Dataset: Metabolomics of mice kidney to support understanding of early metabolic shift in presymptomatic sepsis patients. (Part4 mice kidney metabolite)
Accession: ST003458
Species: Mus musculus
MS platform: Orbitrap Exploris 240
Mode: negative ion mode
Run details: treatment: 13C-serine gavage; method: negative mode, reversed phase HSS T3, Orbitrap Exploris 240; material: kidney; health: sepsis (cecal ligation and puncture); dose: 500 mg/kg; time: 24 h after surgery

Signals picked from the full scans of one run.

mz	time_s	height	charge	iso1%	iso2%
296.021	68	1.5e5	-	-	-
307.151	68	1.3e5	-	-	-
257.819	68	1.2e5	-	-	-
191.067	69	5.9e5	-	-	-
275.821	69	5.1e5	-	-	-
318.050	69	3.9e5	-	-	-
175.025	69	3.8e5	-	-	-
79.958	69	2.7e5	-	-	-
291.049	69	2.4e5	-	-	-
72.993	69	2.4e5	-	-	-
157.014	69	1.8e5	-	-	-
300.049	69	1.4e5	-	-	-
176.817	69	1.2e5	-	-	-
242.114	69	9.4e4	-	-	-
103.004	70	4.8e5	-	-	-
147.030	70	2.2e5	-	-	-
168.981	70	2.2e5	-	-	-
251.913	70	1.8e5	-	-	-
178.815	70	1.7e5	-	-	-
269.938	70	1.4e5	-	-	-
272.958	70	1.1e5	-	-	-
80.917	70	1.1e5	-	-	-
85.030	70	1.1e5	-	-	-
236.858	70	1.0e5	-	-	-
221.926	70	9.3e4	-	-	-
218.078	70	6.9e5	1	17	-
186.934	70	6.4e5	-	-	-
175.942	70	6.2e5	-	-	-
141.936	70	5.6e5	-	-	-
233.930	70	5.5e5	-	-	-
189.940	70	5.5e5	-	-	-
133.014	70	4.0e5	-	-	-
229.012	70	3.8e5	-	-	-
241.094	70	3.7e5	-	-	-
129.936	70	3.5e5	-	-	-
142.944	70	3.5e5	-	-	-
205.035	70	3.1e5	-	-	-
214.049	70	2.7e5	-	-	-
221.903	70	1.9e5	-	-	-
177.913	70	1.8e5	-	-	-
233.971	70	1.8e5	-	-	-
246.146	70	1.8e5	-	-	-
158.931	70	1.7e5	-	-	-
85.947	70	1.3e5	-	-	-
316.080	70	1.2e5	-	-	-
224.978	70	1.2e5	-	-	-
259.013	70	1.0e5	-	-	-
209.030	70	1.0e5	-	-	-
203.937	70	9.9e4	-	-	-
173.009	70	8.8e4	-	-	-
201.052	71	4.5e5	-	-	-
274.974	71	1.5e5	-	-	-
196.029	71	1.3e5	-	-	-
100.934	71	1.1e5	-	-	-
289.974	71	8.8e4	-	-	-
177.040	72	7.1e5	-	-	-
274.141	72	3.4e5	-	-	-
161.057	72	3.2e5	-	-	-
129.019	72	2.5e5	-	-	-
198.061	72	2.3e5	-	-	-
127.051	72	2.2e5	-	-	-
307.115	72	1.7e5	-	-	-
228.063	72	1.2e5	-	-	-
124.991	72	5.9e5	-	-	-
298.114	72	2.8e5	-	-	-
253.057	72	2.0e5	-	-	-
91.004	72	1.7e5	-	-	-
163.025	72	1.5e5	-	-	-
217.976	72	1.3e5	-	-	-
101.072	72	1.2e5	-	-	-
184.073	72	1.1e5	-	-	-
72.009	72	1.0e5	-	-	-
202.084	73	7.0e5	1	14	-
156.078	73	3.9e5	-	-	-
322.095	73	2.4e5	-	-	-
174.102	73	1.6e5	-	-	-
255.110	73	1.2e5	-	-	-
296.038	73	8.7e4	-	-	-
151.077	74	5.7e5	-	-	-
367.105	74	4.4e5	1	10	-
286.974	74	3.4e5	-	-	-
302.101	74	3.0e5	-	-	-
171.041	74	2.3e5	-	-	-
292.085	74	2.2e5	-	-	-
242.080	74	1.9e5	-	-	-
320.158	74	1.7e5	-	-	-
147.043	74	1.1e5	-	-	-
374.077	74	1.1e5	-	-	-
353.089	74	6.2e5	1	15	-
381.085	74	5.8e5	-	-	-
323.079	74	5.6e5	-	-	-
382.104	74	3.6e5	-	-	-
245.971	74	3.5e5	-	-	-
300.040	74	3.4e5	-	-	-
315.081	74	3.0e5	-	-	-
347.018	74	2.9e5	-	-	-
253.050	74	2.4e5	-	-	-
246.073	74	2.3e5	-	-	-
352.093	74	1.8e5	-	-	-
380.088	74	1.3e5	-	-	-
259.105	74	1.3e5	-	-	-
339.074	74	1.2e5	-	-	-
235.942	74	1.0e5	-	-	-
331.055	74	9.3e4	-	-	-
232.094	75	6.8e5	-	-	-
370.140	75	5.3e5	-	-	-
368.124	75	3.0e5	-	-	-
275.054	75	2.8e5	-	-	-
75.009	75	1.4e5	-	-	-
346.010	75	1.3e5	-	-	-
341.126	76	4.5e5	-	-	-
155.874	76	4.2e5	-	-	-
229.047	76	2.5e5	-	-	-
399.131	76	2.5e5	-	-	-
387.118	76	2.3e5	1	15	-
333.178	76	2.2e5	-	-	-
260.137	76	2.1e5	-	-	-
386.132	76	1.6e5	-	-	-
247.057	76	1.5e5	-	-	-
239.077	76	1.3e5	-	-	-
397.116	76	9.2e4	-	-	-
298.115	76	6.6e5	-	-	-
300.130	76	4.8e5	-	-	-
120.013	76	4.0e5	-	-	-
71.014	76	2.8e5	-	-	-
339.110	76	2.7e5	-	-	-
328.125	76	1.4e5	-	-	-
227.077	76	1.2e5	-	-	-
140.984	76	9.3e4	-	-	-
197.067	77	5.1e5	-	-	-
119.035	77	4.3e5	-	-	-
101.024	77	3.9e5	1	8	-
161.046	77	1.5e5	-	-	-
308.099	78	2.4e5	1	22	-
162.077	78	1.4e5	-	-	-
230.126	78	9.8e4	-	-	-
71.014	78	3.4e5	-	-	-
116.035	78	1.4e5	-	-	-
174.089	78	1.0e5	-	-	-
245.043	79	6.3e5	-	-	-
157.872	79	5.8e5	-	-	-
209.067	79	3.4e5	-	-	-
142.999	79	3.2e5	-	-	-
161.057	79	2.8e5	-	-	-
87.009	79	2.4e5	-	-	-
220.083	79	2.1e5	-	-	-
323.060	79	2.0e5	-	-	-
195.045	79	1.8e5	-	-	-
202.084	79	1.7e5	-	-	-
293.049	79	1.5e5	-	-	-
159.870	79	1.4e5	-	-	-
116.047	79	1.4e5	-	-	-
99.009	79	1.3e5	-	-	-
115.004	79	1.1e5	-	-	-
217.048	79	1.1e5	-	-	-
236.078	79	1.1e5	-	-	-
293.013	80	5.5e5	-	-	-
275.002	80	3.2e5	-	-	-
260.089	80	3.2e5	-	-	-
216.994	80	3.0e5	-	-	-
196.986	80	2.5e5	-	-	-
257.072	80	2.4e5	-	-	-
162.839	80	2.1e5	-	-	-
425.107	80	1.8e5	-	-	-
126.905	80	1.5e5	-	-	-
367.102	80	1.1e5	-	-	-
113.989	80	9.4e4	-	-	-
129.019	80	8.8e4	-	-	-
329.028	80	5.7e5	-	-	-
182.059	80	3.0e5	-	-	-
242.080	80	2.9e5	-	-	-
191.020	80	2.4e5	-	-	-
335.076	80	2.4e5	1	24	-
224.804	80	2.0e5	-	-	-
266.088	80	1.8e5	-	-	-
474.151	80	1.5e5	-	-	-
226.802	80	1.4e5	-	-	-
402.129	80	1.3e5	-	-	-
142.944	80	1.1e5	-	-	-
188.942	81	6.5e5	1	11	-
611.000	81	5.6e5	-	-	-
284.947	81	5.4e5	-	-	-
175.072	81	5.2e5	1	7	-
216.099	81	4.6e5	1	14	-
157.931	81	3.7e5	-	-	-
185.947	81	3.4e5	-	-	-
229.937	81	3.2e5	-	-	-
143.952	81	2.9e5	-	-	-
233.930	81	2.1e5	-	-	-
175.942	81	2.1e5	-	-	-
361.011	81	2.0e5	-	-	-
423.963	81	1.8e5	-	-	-
393.033	81	1.7e5	-	-	-
141.936	81	1.6e5	-	-	-
283.939	81	1.5e5	-	-	-
282.921	81	1.5e5	-	-	-
186.934	81	1.5e5	-	-	-
424.971	81	1.4e5	-	-	-
282.999	81	1.2e5	-	-	-
284.918	81	1.2e5	-	-	-
